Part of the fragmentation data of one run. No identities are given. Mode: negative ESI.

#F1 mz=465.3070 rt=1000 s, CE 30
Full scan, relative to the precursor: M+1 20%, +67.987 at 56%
# Peak m/z	relative abundance
59.014	100.00
88.381	15.76
92.523	17.40
93.590	16.11
296.893	15.84
405.286	44.95

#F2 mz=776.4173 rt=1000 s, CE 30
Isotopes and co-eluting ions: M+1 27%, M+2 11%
# Peak m/z	relative abundance
86.570	100.00
91.338	88.23
233.666	98.00
269.059	92.24

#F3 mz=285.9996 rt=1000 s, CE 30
# Peak m/z	relative abundance
59.014	100.00
197.238	24.26
225.981	26.78

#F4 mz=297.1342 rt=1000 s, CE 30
# Peak m/z	relative abundance
297.135	5.87
297.204	4.53
297.243	100.00
297.282	20.62

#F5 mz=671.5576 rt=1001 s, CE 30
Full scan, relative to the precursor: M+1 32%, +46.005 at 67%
# Peak m/z	relative abundance
110.107	86.82
311.288	85.50
313.435	86.96
484.333	100.00

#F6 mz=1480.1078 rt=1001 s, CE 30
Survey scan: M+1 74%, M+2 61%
# Peak m/z	relative abundance
169.294	7.86
281.249	100.00
728.563	17.98

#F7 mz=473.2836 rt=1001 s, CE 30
# Peak m/z	relative abundance
57.034	8.25
57.396	6.93
59.014	33.03
64.582	8.73
76.336	6.85
83.377	7.94
183.418	7.54
473.284	100.00

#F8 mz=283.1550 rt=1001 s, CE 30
# Peak m/z	relative abundance
83.050	100.00

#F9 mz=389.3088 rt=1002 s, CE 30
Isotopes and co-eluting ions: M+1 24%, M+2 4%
# Peak m/z	relative abundance
50.861	3.39
59.014	100.00
60.560	3.03
67.147	2.87
72.456	3.05
73.029	3.24
87.009	3.07

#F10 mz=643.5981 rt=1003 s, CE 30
# Peak m/z	relative abundance
241.217	5.36
242.221	4.01
310.318	6.03
355.331	4.98
356.328	4.83
357.329	5.94
399.369	5.73
400.367	6.53
411.367	5.53
412.373	8.00
493.080	4.69
519.016	4.02
522.642	4.41
609.548	3.94
643.600	100.00

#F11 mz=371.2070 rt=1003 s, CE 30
# Peak m/z	relative abundance
59.014	100.00
87.009	35.77
113.062	29.37
371.210	53.81

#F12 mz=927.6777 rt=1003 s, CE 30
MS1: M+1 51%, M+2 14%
# Peak m/z	relative abundance
141.017	100.00
142.990	4.29
281.248	4.97
642.593	5.17
767.470	4.93
771.632	27.83

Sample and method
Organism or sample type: Caenorhabditis elegans
Acquired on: Thermo Orbitrap ID-X Tribrid
Medium: NGM plates with OP50, 51 mM NaCl
Material: whole worms (day 1 adults)
Method: negative mode lipidomics, C18
Genotype: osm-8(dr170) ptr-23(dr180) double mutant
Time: day 1 adult
Sample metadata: sample source: C.Elegans tissue
Study: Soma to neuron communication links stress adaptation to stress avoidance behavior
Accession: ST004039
